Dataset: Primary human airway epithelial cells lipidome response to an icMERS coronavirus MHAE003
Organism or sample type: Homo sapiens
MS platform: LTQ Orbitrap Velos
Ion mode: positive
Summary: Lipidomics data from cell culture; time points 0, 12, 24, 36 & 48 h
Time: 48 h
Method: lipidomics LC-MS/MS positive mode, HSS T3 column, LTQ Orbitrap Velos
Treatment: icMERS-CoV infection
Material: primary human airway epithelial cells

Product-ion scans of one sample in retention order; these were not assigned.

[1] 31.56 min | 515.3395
strong (>30%): 459.461
medium (5-30%): 441.446 460.161 497.569

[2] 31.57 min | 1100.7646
strong (>30%): 227.237
medium (5-30%): 359.379 1083.980
weak (<5%): 315.385 331.321 403.421 469.515 487.585 531.572 575.619 663.592 857.854 1083.034

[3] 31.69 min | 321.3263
strong (>30%): 109.135 111.134 153.168 191.229 207.255 262.267 302.671 304.335
medium (5-30%): 125.155 220.200 260.898 275.284 304.962

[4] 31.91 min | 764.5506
strong (>30%): 199.156 227.230 747.729
medium (5-30%): 579.775 623.661 746.761
weak (<5%): 184.155 199.905 228.195 459.372 487.446 704.562 705.809

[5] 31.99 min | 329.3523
strong (>30%): 251.192 253.227 312.389
medium (5-30%): 135.126 137.127 149.188 169.218 188.154 198.183 220.033 247.272 252.190 254.297 255.301 293.158 300.376 314.074

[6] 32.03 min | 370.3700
strong (>30%): 195.194 294.712 310.663 314.354 328.877
medium (5-30%): 111.133 116.159 142.180 162.121 227.262 245.724 258.138 267.150 280.967 308.002 309.693 315.149 326.403 337.746 341.881 342.684 351.316 354.365

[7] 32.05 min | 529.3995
strong (>30%): 473.519 511.472 512.435
medium (5-30%): 249.309 291.225 293.355 299.306 341.348 351.357 363.331 369.443 389.418 399.426 407.362 409.447 436.414 441.437 444.457 445.334 457.486 469.438 470.385 471.558 480.033 484.508 485.571 486.462 487.501 493.480 494.469 497.502 502.039
weak (<5%): 388.464 398.728 408.190 455.524

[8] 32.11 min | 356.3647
strong (>30%): 85.012 86.113 175.226 211.224 229.199 239.864 255.226 256.264 269.186 271.040 271.807 309.732 312.331 324.785 325.655 326.939 340.898 347.366
medium (5-30%): 104.897 187.961 233.194 252.176 293.320 299.303

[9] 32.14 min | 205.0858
strong (>30%): 121.149 123.166 145.109 187.109
medium (5-30%): 82.922 87.034 107.131 111.103 178.075 189.111 201.203
weak (<5%): 73.067 173.165 196.895

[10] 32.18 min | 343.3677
strong (>30%): 95.085 97.101 109.102 110.106 111.117 135.080 147.117 157.996 183.128 209.259 248.902 259.013 287.285 295.106 299.310 325.329

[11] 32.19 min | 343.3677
strong (>30%): 299.329 325.406
medium (5-30%): 217.228 243.275 269.334 283.350 287.343 326.350
weak (<5%): 135.166 135.909 161.197 205.054 207.180 314.374 327.135 328.099

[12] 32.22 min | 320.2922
strong (>30%): 97.128 111.130 112.139 169.861 175.195 180.197 184.202 194.220 246.281 249.294 259.313 260.291 278.291 290.336
medium (5-30%): 81.113 147.082 165.214 191.185 219.254 262.273

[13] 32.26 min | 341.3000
strong (>30%): 137.169
medium (5-30%): 89.123 125.148 135.180 268.228 297.103

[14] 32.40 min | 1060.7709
strong (>30%): 227.241
medium (5-30%): 271.279 1044.013
weak (<5%): 315.324 403.457 817.735 1042.449 1043.206

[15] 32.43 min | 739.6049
strong (>30%): 641.684 665.809 721.810 722.720
medium (5-30%): 184.205 381.301 399.439 476.884 482.716 483.592 491.721 499.274 525.555 575.304 589.460 598.764 599.608 608.814 631.932 642.594 669.652 676.495 677.580 679.090 679.931 680.757 681.679 682.772 695.618 696.722 703.399 704.642 707.660 713.711 728.218 730.951

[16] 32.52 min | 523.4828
strong (>30%): 311.294 312.297
medium (5-30%): 95.085 108.044 184.074
weak (<5%): 97.101 106.918 109.101 111.116 123.117 140.143 228.205

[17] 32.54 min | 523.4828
strong (>30%): 505.493 506.579
medium (5-30%): 487.665
weak (<5%): 463.417 507.396

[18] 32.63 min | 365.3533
strong (>30%): 109.138 123.121 141.072 155.194 159.174 277.333 337.671 348.356
medium (5-30%): 163.208 185.235 223.235 308.335 350.687

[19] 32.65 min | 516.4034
strong (>30%): 404.463 460.483 471.437 498.474 499.527
medium (5-30%): 345.416 355.410 373.445 389.662 431.230 442.536 453.262 456.467 459.524 472.345 481.484 484.679
weak (<5%): 226.203 255.299 278.318 360.160 363.430 376.258 384.456 425.469 432.350 433.528 435.386 443.374 444.315 457.351 463.508 477.007 479.747 500.484 507.486

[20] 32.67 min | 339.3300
strong (>30%): 95.104 121.143 125.154 137.149 149.136 225.250 279.155
medium (5-30%): 127.167 193.233 221.271

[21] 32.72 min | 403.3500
strong (>30%): 384.465
medium (5-30%): 367.436 385.454
weak (<5%): 175.206 176.183 201.249 230.273 254.303 258.324

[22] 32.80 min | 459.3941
strong (>30%): 212.237 366.409 367.412
medium (5-30%): 91.054 403.205
weak (<5%): 137.046

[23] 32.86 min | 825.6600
strong (>30%): 423.447 424.412 425.456 807.799
medium (5-30%): 499.024 639.863 640.737 684.654 707.800 738.809 740.945 765.808 766.911 782.683 789.790 796.082 808.762
weak (<5%): 406.317 496.890 502.437 513.423 516.660 543.615 544.576 596.478 615.628 619.818 672.398 702.897 713.765 751.898 764.549 767.810 769.553 790.787 793.856

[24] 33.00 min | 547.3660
strong (>30%): 515.574 529.578
medium (5-30%): 403.446 459.681 491.562 501.696 511.777 512.667 514.680 528.598 530.588
weak (<5%): 263.279 293.324 353.332 392.461 399.395 407.491 417.243 435.472 444.663 445.523 446.371 450.237 462.541 467.573 471.505 473.330 483.500 498.497 502.515 503.381 504.578 516.853 517.594 538.672 541.359

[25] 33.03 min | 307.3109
strong (>30%): 123.143 137.142 139.108 154.109 177.223 179.192 223.118 223.856 236.209 251.286
medium (5-30%): 98.128 135.137 261.724 263.308

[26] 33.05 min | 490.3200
strong (>30%): 377.187 378.190 434.253
medium (5-30%): 322.129 433.250 490.316
weak (<5%): 321.122

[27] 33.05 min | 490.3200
strong (>30%): 434.417
medium (5-30%): 378.347 433.419 473.501
weak (<5%): 377.398 435.300 472.555

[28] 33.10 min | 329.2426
strong (>30%): 329.243
medium (5-30%): 298.310 299.314
weak (<5%): 98.984 195.036 280.301 281.306 311.165

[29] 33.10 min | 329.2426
strong (>30%): 311.331
medium (5-30%): 177.127 203.253 251.139 253.104 255.281 269.258 273.299 287.356
weak (<5%): 99.078 111.122 159.130 161.208 171.114 179.084 183.861 189.024 193.148 195.048 274.155 285.337 286.197 296.334 300.845

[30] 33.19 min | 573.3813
strong (>30%): 554.667 555.602
medium (5-30%): 319.315 412.436 431.270 445.715 457.532 459.334 460.534 461.484 473.310 475.440 485.696 489.472 491.721 492.554 499.116 510.358 511.731 513.622 515.498 517.536 525.575 529.563 534.692 538.524 556.634 557.609 564.438
weak (<5%): 425.442 476.947 497.766 512.650 514.608 537.702 563.475

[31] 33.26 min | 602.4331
strong (>30%): 515.470 584.690
medium (5-30%): 339.378 504.682 545.569 566.622 567.648 584.030 585.649 593.732
weak (<5%): 181.176 187.027 299.362 314.301 318.385 333.974 340.365 345.406 347.415 376.346 390.663 414.484 460.097 503.807 516.521 521.913 526.622 527.735 529.451 539.411 542.225 544.537 546.569 555.546 556.685 557.709

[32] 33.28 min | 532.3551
strong (>30%): 476.563 514.727
medium (5-30%): 351.387 433.502 472.558 473.540 474.576 487.542 488.533 489.525 496.665 497.419 504.688 513.705 515.583 517.875 523.261
weak (<5%): 123.165 177.199 236.282 248.291 368.405 406.461 418.652 419.495 445.733 451.701 455.538 470.661 471.503 477.529 490.465 491.412 499.027 516.540 524.129

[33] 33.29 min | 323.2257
strong (>30%): 111.110 123.163 239.293 306.377
medium (5-30%): 99.098 127.022 137.105 139.030 140.083 149.170 151.184 192.215 194.198 207.262 209.194 220.215 233.270 281.232 287.353 304.314

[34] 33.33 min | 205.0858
strong (>30%): 163.166
medium (5-30%): 121.131 150.115 177.199
weak (<5%): 104.125 118.071 136.050

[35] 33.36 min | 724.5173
strong (>30%): 210.223
medium (5-30%): 210.919 255.305 364.448 599.777 625.714 626.779 681.746 705.842 706.747 707.651
weak (<5%): 153.161 171.200 196.245 390.479 539.687 600.811 603.846 604.718 630.801 664.863 666.816 688.880

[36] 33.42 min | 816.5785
strong (>30%): 702.706 798.815
medium (5-30%): 184.173 631.809 799.717
weak (<5%): 662.679 675.801 757.853 780.802

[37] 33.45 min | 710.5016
strong (>30%): 195.152 569.728 652.707 691.782 692.781
medium (5-30%): 184.178 324.315 426.503 525.770 585.722 586.745 587.694 588.786 590.665 611.864 612.771 620.744 629.864 636.011 647.289 647.936 649.851 650.661 651.731 656.511 663.721 664.713 665.933 666.859 667.653 673.781 674.829 675.822 678.639 693.734 701.129

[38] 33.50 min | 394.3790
strong (>30%): 376.449 377.387
medium (5-30%): 239.299 338.684 362.417
weak (<5%): 124.165 191.215 221.170 247.099 313.332 320.281 363.297 378.311 385.152 389.217

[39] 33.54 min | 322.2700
strong (>30%): 95.048 95.911 113.056 114.144 121.147 122.159 126.084 152.176 166.155 221.150 222.156 235.258 250.295 252.100 286.356 287.324 291.730 306.328 312.934 315.094

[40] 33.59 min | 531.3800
strong (>30%): 475.470
medium (5-30%): 419.460 471.428 473.668 474.522 513.494
weak (<5%): 472.892 476.279
